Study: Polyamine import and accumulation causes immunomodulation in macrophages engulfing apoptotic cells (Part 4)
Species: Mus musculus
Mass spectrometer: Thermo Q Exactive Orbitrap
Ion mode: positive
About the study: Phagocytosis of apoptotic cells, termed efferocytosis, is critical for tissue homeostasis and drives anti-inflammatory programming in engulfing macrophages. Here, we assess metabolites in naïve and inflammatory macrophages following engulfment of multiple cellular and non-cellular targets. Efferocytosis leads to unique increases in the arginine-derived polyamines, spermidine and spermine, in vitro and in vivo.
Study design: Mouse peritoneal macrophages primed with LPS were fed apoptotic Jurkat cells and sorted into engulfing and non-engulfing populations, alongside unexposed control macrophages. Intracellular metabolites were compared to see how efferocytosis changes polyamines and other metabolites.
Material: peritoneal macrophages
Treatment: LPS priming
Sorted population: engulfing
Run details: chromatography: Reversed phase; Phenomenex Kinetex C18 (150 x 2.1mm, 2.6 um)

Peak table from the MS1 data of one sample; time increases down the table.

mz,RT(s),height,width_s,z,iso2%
288.289,215,3.0e4,10,-,-
172.096,215,2.8e4,9,-,-
140.071,215,2.6e4,10,-,-
179.083,215,2.3e4,5,-,-
129.029,215,2.2e4,24,-,-
182.985,216,1.5e5,1,-,-
86.037,216,6.6e4,3,-,-
73.066,216,3.8e4,2,-,-
118.065,216,3.0e4,10,-,-
180.113,216,2.2e4,15,-,-
124.079,216,2.1e4,8,-,-
274.880,216,2.1e4,5,-,-
98.072,216,1.3e6,24,-,-
123.079,216,1.2e6,25,-,-
96.056,216,7.3e5,31,-,-
114.074,216,6.5e5,32,1,-
128.058,216,2.4e5,18,-,-
101.061,216,1.4e5,31,-,-
113.067,216,8.6e4,6,-,-
89.071,216,4.9e4,28,-,-
130.097,216,2.6e4,5,-,-
385.177,216,2.3e4,4,-,-
164.094,216,2.3e4,6,-,-
89.035,216,2.1e4,12,-,-
179.084,216,2.4e4,4,-,-
192.124,217,2.4e4,4,-,-
124.051,218,1.1e6,8,-,-
137.082,218,6.4e5,33,-,-
136.087,218,5.4e5,12,-,-
154.097,218,3.4e5,32,-,-
180.096,218,3.4e5,35,-,-
153.089,218,2.5e5,15,-,-
114.066,218,2.0e5,27,-,-
123.067,218,1.6e5,12,-,-
160.074,218,1.5e5,12,-,-
171.099,218,1.5e5,82,-,-
200.093,218,1.4e5,18,-,-
218.103,218,1.3e5,7,-,-
175.097,218,1.3e5,12,-,-
150.066,218,1.2e5,12,-,-
176.105,218,1.2e5,29,-,-
135.066,218,1.2e5,27,-,-
140.087,218,9.5e4,8,-,-
168.076,218,8.8e4,17,-,-
193.108,218,8.4e4,11,-,-
164.082,218,7.6e4,7,-,-
159.066,218,7.2e4,4,-,-
85.043,218,6.9e4,8,-,-
153.077,218,6.8e4,7,-,-
155.092,218,5.8e4,12,-,-
151.061,218,5.5e4,12,-,-
183.087,218,5.5e4,18,-,-
162.090,218,5.3e4,18,-,-
188.093,218,5.2e4,11,-,-
184.071,218,4.6e4,5,-,-
206.103,218,4.2e4,15,-,-
157.097,218,3.8e4,22,-,-
214.108,218,3.6e4,4,-,-
166.080,218,3.5e4,15,-,-
85.061,218,3.3e4,6,-,-
162.066,218,3.1e4,9,-,-
220.082,218,2.9e4,13,-,-
131.118,218,2.8e4,14,-,-
204.124,218,2.5e4,5,-,-
187.097,218,2.4e4,7,-,-
162.077,218,2.3e4,7,-,-
190.072,218,2.2e4,6,-,-
200.859,218,1.9e4,8,-,-
102.068,218,4.1e4,5,-,-
245.099,218,4.0e4,2,-,-
131.533,218,2.8e4,5,-,-
789.616,218,2.5e4,5,-,-
811.598,218,1.9e4,5,-,-
312.781,218,1.8e4,4,-,-
179.101,218,2.2e4,4,-,-
187.126,218,2.1e4,18,-,-
135.092,218,1.9e4,6,-,-
110.072,219,6.0e5,21,-,-
161.082,219,4.3e5,12,1,-
152.082,219,3.8e5,18,1,-
123.055,219,3.7e5,35,-,-
120.056,219,3.1e5,29,1,-
142.061,219,2.4e5,15,1,-
148.087,219,2.2e5,18,-,-
73.040,219,1.6e5,10,-,-
113.035,219,1.6e5,32,-,-
202.108,219,1.4e5,15,-,-
92.035,219,1.2e5,4,-,-
220.119,219,9.8e4,26,-,-
117.030,219,8.6e4,8,-,-
153.113,219,8.5e4,7,-,-
180.076,219,7.7e4,12,-,-
174.090,219,7.4e4,18,-,-
131.045,219,7.0e4,10,-,-
111.079,219,5.9e4,16,-,-
157.061,219,5.9e4,12,-,-
193.072,219,5.3e4,9,-,-
225.098,219,5.2e4,17,-,-
98.097,219,4.3e4,24,-,-
125.035,219,4.1e4,5,-,-
139.061,219,4.1e4,20,-,-
205.108,219,3.8e4,4,-,-
128.107,219,3.7e4,11,-,-
126.030,219,3.7e4,13,-,-
160.087,219,3.7e4,5,-,-
70.029,219,3.0e4,14,-,-
106.050,219,3.0e4,9,-,-
130.097,219,3.0e4,2,-,-
116.046,219,2.9e4,4,-,-
80.038,219,2.8e4,9,-,-
169.072,219,2.8e4,2,-,-
234.169,219,2.2e4,9,-,-
131.060,219,2.2e4,6,-,-
144.085,219,2.2e4,20,-,-
192.088,219,2.1e4,6,-,-
203.933,219,1.9e4,8,-,-
135.055,219,1.8e4,6,-,-
167.092,219,1.8e5,31,1,-
128.082,219,6.6e4,44,-,-
130.086,219,5.6e4,27,-,-
128.071,219,5.5e4,27,-,-
184.108,219,3.9e4,7,-,-
213.146,219,3.0e4,34,-,-
133.051,219,2.8e4,7,-,-
96.922,219,2.2e4,15,-,-
95.061,220,1.2e6,2,-,-
155.081,220,3.0e4,14,-,-
103.087,220,2.3e4,6,-,-
94.066,220,2.3e4,5,-,-
134.071,220,1.7e5,9,-,-
147.066,220,7.2e4,7,-,-
146.071,220,4.2e4,10,-,-
186.077,220,2.4e4,6,-,-
232.119,220,2.1e4,6,-,-
85.061,220,2.1e4,5,-,-
179.063,220,2.0e4,6,-,-
149.082,220,2.2e5,27,1,-
191.092,220,8.3e4,7,-,-
86.037,220,7.3e4,5,-,-
137.071,220,5.6e4,7,-,-
204.087,220,3.9e4,10,-,-
167.056,220,2.6e4,12,-,-
178.097,220,2.2e4,6,-,-
164.095,220,2.1e4,6,-,-
98.072,221,1.4e6,5,1,1
72.045,221,1.2e6,6,-,-
138.066,221,1.1e6,32,-,-
68.050,221,1.0e6,9,-,-
197.103,221,4.0e5,51,-,-
165.077,221,3.7e5,18,-,-
143.081,221,2.7e5,31,-,-
107.061,221,2.5e5,15,-,-
141.066,221,2.4e5,32,-,-
177.113,221,2.3e5,29,-,-
163.133,221,1.4e5,32,-,-
158.081,221,1.2e5,29,-,-
97.064,221,1.1e5,28,-,-
124.092,221,1.1e5,15,-,-
136.050,221,8.2e4,24,-,-
85.043,221,7.9e4,3,-,-
166.061,221,7.6e4,32,-,-
178.085,221,7.0e4,12,-,-
114.068,221,6.7e4,13,-,-
132.056,221,6.5e4,4,-,-
117.022,221,4.7e4,4,-,-
160.079,221,4.6e4,1,-,-
114.043,221,3.9e4,8,-,-
79.022,221,3.8e4,10,-,-
127.074,221,3.6e4,7,-,-
79.042,221,3.6e4,6,-,-
126.074,221,3.5e4,4,-,-
119.045,221,2.8e4,8,-,-
144.102,221,2.7e4,26,-,-
89.060,221,2.7e4,3,-,-
106.052,221,2.5e4,5,-,-
136.075,221,2.4e4,14,-,-
179.056,221,2.4e4,8,-,-
192.124,221,2.4e4,6,-,-
157.080,221,2.2e4,4,-,-
222.098,221,2.0e4,5,-,-
142.089,221,1.8e4,2,-,-
730.242,221,1.9e4,3,-,-
702.212,221,2.1e5,3,1,46
707.167,221,8.2e4,3,1,42
184.075,222,1.9e4,3,-,-
125.084,223,7.1e4,2,-,-
82.066,223,5.8e4,3,-,-
130.050,223,5.1e4,9,-,-
108.069,223,5.1e4,21,-,-
66.035,223,4.2e4,3,-,-
87.045,223,3.3e4,31,-,-
124.094,223,3.2e4,8,-,-
155.069,223,2.9e4,4,-,-
114.079,223,2.9e4,5,-,-
159.083,223,1.8e4,2,-,-
68.050,223,7.7e5,3,1,-
87.092,223,2.3e5,2,-,-
144.065,223,7.9e4,31,-,-
99.092,223,6.3e4,2,-,-
75.032,223,2.7e4,17,-,-
